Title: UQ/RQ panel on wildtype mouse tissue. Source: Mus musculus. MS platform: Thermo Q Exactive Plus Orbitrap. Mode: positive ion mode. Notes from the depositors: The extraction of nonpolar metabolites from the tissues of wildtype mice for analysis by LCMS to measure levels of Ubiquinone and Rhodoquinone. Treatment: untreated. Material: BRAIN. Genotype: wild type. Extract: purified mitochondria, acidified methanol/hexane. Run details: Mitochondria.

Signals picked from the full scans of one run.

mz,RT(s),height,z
933.815,319,6.1e4,1
930.739,319,4.9e4,-
838.730,319,4.4e4,1
667.701,319,4.0e4,-
872.750,319,3.7e4,-
901.737,319,3.7e4,-
817.652,319,3.4e4,-
804.594,319,3.3e4,1
894.736,319,3.0e4,-
840.715,319,3.0e4,-
815.696,320,4.3e4,-
826.687,320,3.0e4,-
920.717,320,2.9e4,-
631.551,320,8.7e4,-
880.771,320,8.2e4,-
895.708,320,7.0e4,-
926.760,320,4.2e4,-
666.697,321,7.7e4,-
867.654,321,6.8e4,-
680.657,321,5.2e4,-
655.600,321,4.3e4,1
942.772,321,3.6e4,-
964.703,321,3.6e4,1
943.759,321,3.0e4,-
925.755,321,3.4e4,-
635.469,321,3.2e4,-
965.720,321,3.2e4,-
779.575,321,2.8e4,-
944.741,322,7.0e4,1
676.664,322,6.2e4,1
704.513,322,3.0e4,-
720.686,322,2.9e4,1
938.289,322,2.8e4,1
774.447,323,3.7e4,-
631.536,323,7.5e4,-
904.770,323,5.7e4,-
812.501,323,3.0e4,1
935.712,323,2.7e4,1
817.459,324,6.7e4,-
750.529,324,5.7e4,-
909.711,324,4.9e4,1
840.537,324,4.1e4,1
611.625,324,4.0e4,-
747.576,324,3.2e4,-
894.718,324,3.1e4,-
645.481,324,3.0e4,-
901.751,324,2.9e4,-
884.718,324,2.8e4,-
827.719,324,2.8e4,-
705.132,324,8.9e4,1
747.568,324,3.3e4,-
798.560,324,2.9e4,-
815.680,325,4.7e4,-
832.639,325,3.0e4,-
779.585,325,2.7e4,-
838.668,326,1.3e5,1
840.696,326,5.7e4,1
820.595,326,3.2e4,-
827.706,326,2.8e4,-
921.742,326,6.0e4,1
672.629,326,4.6e4,1
843.712,327,8.0e4,1
726.595,327,7.1e4,-
978.721,327,7.0e4,1
865.678,327,6.6e4,1
729.562,327,6.5e4,-
916.806,327,5.4e4,-
604.614,327,4.7e4,-
879.588,327,3.5e4,-
952.714,327,3.2e4,-
923.779,327,2.8e4,-
886.752,328,1.0e5,1
890.788,328,9.7e4,-
891.706,328,8.4e4,1
912.764,328,8.4e4,1
623.380,328,8.3e4,1
917.705,328,7.8e4,1
855.747,328,7.8e4,1
730.566,328,6.8e4,1
679.456,328,6.7e4,-
860.742,328,6.3e4,1
695.440,328,5.8e4,1
914.779,328,5.5e4,1
777.570,328,4.6e4,-
754.571,328,4.1e4,-
836.552,328,3.8e4,-
775.565,328,4.1e4,-
614.485,328,3.7e4,-
885.705,328,3.0e4,-
804.601,328,2.9e4,-
942.782,328,2.9e4,-
817.708,328,2.8e4,-
608.638,329,1.3e5,1
904.766,329,7.4e4,1
864.785,329,5.9e4,-
883.678,329,5.0e4,-
658.637,329,3.0e4,1
601.440,329,2.8e4,-
909.696,329,1.1e5,1
986.795,329,6.2e4,1
770.570,329,2.9e4,-
882.656,330,8.7e4,-
732.553,331,3.9e4,-
899.766,331,3.3e4,-
877.802,331,3.3e4,-
858.766,331,2.7e4,-
994.790,332,8.2e4,1
798.569,332,3.3e4,-
989.697,333,1.2e5,1
631.637,333,6.6e4,-
908.806,333,5.8e4,-
934.822,333,4.6e4,-
865.698,333,4.2e4,-
611.614,333,3.9e4,-
694.677,333,3.2e4,1
747.565,333,3.1e4,-
931.722,333,3.0e4,-
972.772,333,1.1e5,-
926.769,333,5.3e4,1
977.723,334,5.0e4,-
722.514,334,5.6e4,-
939.769,334,4.5e4,1
944.754,335,4.1e4,1
918.753,335,3.5e4,-
897.714,336,3.9e4,-
946.734,336,2.8e4,-
895.694,337,1.4e5,1
919.734,337,4.4e4,-
923.745,337,4.1e4,-
770.578,337,2.8e4,-
679.484,338,3.5e4,-
836.571,339,4.7e4,-
747.576,339,3.1e4,-
840.698,340,4.6e4,-
906.729,340,4.1e4,-
841.696,340,4.9e4,-
701.405,340,3.5e4,-
848.644,340,2.7e4,-
920.713,341,3.8e4,-
645.492,341,3.5e4,-
842.710,344,6.1e4,-
868.735,344,5.2e4,-
604.614,344,3.6e4,-
892.703,344,1.2e5,-
809.602,344,3.8e4,-
615.623,345,8.4e4,-
817.468,345,5.6e4,-
611.608,345,3.3e4,-
924.788,345,3.2e4,-
870.754,345,2.7e4,-
970.789,345,1.0e5,1
897.755,346,1.3e5,1
919.724,346,1.1e5,-
621.631,346,9.7e4,1
920.739,346,8.7e4,1
914.785,346,8.6e4,1
949.730,346,6.3e4,1
965.697,346,5.3e4,1
819.587,346,5.1e4,1
774.432,346,4.4e4,-
750.529,346,4.2e4,-
879.602,346,3.2e4,-
723.511,346,2.9e4,1
967.671,346,2.8e4,-
888.770,347,1.3e5,1
916.805,347,6.5e4,-
918.829,347,3.7e4,-
658.511,347,3.5e4,-
925.772,347,2.8e4,-
662.684,347,3.9e4,1
744.576,347,2.8e4,-
867.706,348,8.7e4,-
862.762,348,7.1e4,-
868.722,348,6.9e4,-
836.548,348,3.3e4,-
845.729,349,8.5e4,1
692.696,349,7.3e4,1
818.589,349,5.7e4,-
980.741,349,3.8e4,1
675.665,349,3.6e4,1
864.782,349,3.1e4,-
814.509,349,2.9e4,-
810.693,349,2.8e4,-
797.587,349,1.0e5,-
697.650,349,5.0e4,1
937.730,349,4.7e4,1
695.441,349,3.0e4,1
820.609,349,2.7e4,-
647.421,350,1.1e5,1
623.377,350,4.0e4,1
704.518,350,2.8e4,-
808.566,350,3.5e4,-
636.668,353,1.0e5,1
611.620,353,3.1e4,-
928.777,353,2.8e4,-
856.730,353,4.3e4,-
611.630,353,3.2e4,-
750.537,355,3.9e4,-
747.566,357,3.2e4,-
723.512,358,3.4e4,-
